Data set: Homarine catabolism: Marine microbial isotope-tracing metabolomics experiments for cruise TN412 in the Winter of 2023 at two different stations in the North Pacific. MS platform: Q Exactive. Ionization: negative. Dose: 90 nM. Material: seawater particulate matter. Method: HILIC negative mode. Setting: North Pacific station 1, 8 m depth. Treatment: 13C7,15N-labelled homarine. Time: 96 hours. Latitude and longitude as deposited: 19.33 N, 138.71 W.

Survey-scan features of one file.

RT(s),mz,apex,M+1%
1115,242.905,4.0e4,-
1115,107.049,3.6e4,-
1116,256.237,4.6e4,-
1116,71.013,4.6e4,-
1116,156.939,3.6e4,-
1116,82.960,3.2e4,-
1117,78.918,2.6e4,-
1118,139.937,4.3e4,-
1118,94.029,4.0e4,-
1118,283.630,3.6e4,-
1118,116.079,2.4e4,-
1118,141.966,2.3e4,-
1119,72.008,3.3e4,-
1120,114.935,2.5e4,-
1120,88.003,2.2e4,-
1121,61.027,6.6e4,-
1121,123.055,5.7e4,-
1121,82.040,4.8e4,-
1121,97.040,3.7e4,-
1122,61.017,1.5e5,-
1122,75.993,3.7e4,-
1123,122.967,1.3e5,-
1124,154.959,7.2e4,-
1124,214.934,4.0e4,-
1124,337.906,3.3e4,-
1124,100.039,3.0e4,-
1124,235.122,2.8e4,-
1124,144.975,2.6e4,-
1128,256.237,3.8e4,-
1128,115.003,2.3e4,-
1129,246.930,7.5e4,-
1129,250.948,6.6e4,-
1129,188.954,3.5e4,-
1129,148.112,3.1e4,-
1129,204.913,2.9e4,-
1130,186.933,5.1e4,-
1130,211.278,4.0e4,-
1130,256.891,2.8e4,-
1131,137.940,2.2e5,-
1131,184.938,1.1e5,-
1131,148.961,7.7e4,-
1131,134.985,2.9e4,-
1132,115.920,2.3e4,-
1132,238.949,2.2e4,-
1133,78.918,3.0e4,-
1133,165.040,2.5e4,-
1134,152.983,4.3e4,-
1134,143.071,3.7e4,-
1134,133.032,2.2e4,-
1134,113.060,1.9e4,-
1135,81.045,8.2e4,-
1135,132.983,5.0e4,-
1135,200.957,3.3e4,-
1135,61.037,2.9e4,-
1135,96.056,2.1e4,-
1136,114.935,2.7e4,-
1137,96.008,4.9e4,-
1137,82.960,2.9e4,-
1137,123.980,2.3e4,-
1139,141.001,9.2e4,-
1139,148.112,4.4e4,-
1139,172.007,3.2e4,-
1139,78.918,2.6e4,-
1139,111.936,2.5e4,-
1140,214.081,1.4e5,-
1140,122.035,8.4e4,-
1140,137.035,4.8e4,-
1140,61.009,3.5e4,-
1140,161.046,2.3e4,-
1141,118.008,8.1e4,-
1142,215.010,3.3e4,-
1142,136.948,2.5e4,-
1143,61.017,7.7e4,-
1143,88.987,2.7e4,-
1145,226.886,2.8e4,-
1146,61.027,7.1e4,-
1146,93.000,4.8e4,-
1146,212.017,4.8e4,-
1146,96.976,3.7e4,-
1146,157.086,2.7e4,-
1146,171.102,2.3e4,-
1147,175.062,6.5e4,-
1147,298.830,3.0e4,-
1148,240.896,8.5e4,-
1148,109.941,6.5e4,-
1148,98.955,4.0e4,-
1148,524.732,4.0e4,-
1149,500.774,1.1e5,-
1149,522.756,1.0e5,-
1149,300.854,9.2e4,-
1149,316.831,7.7e4,-
1149,388.820,2.7e4,-
1149,332.828,2.5e4,-
1150,61.115,1.9e5,-
1150,280.861,1.8e5,-
1150,478.791,1.5e5,-
1150,358.839,9.1e4,-
1150,320.853,7.5e4,-
1150,146.920,6.7e4,-
1150,536.844,5.2e4,-
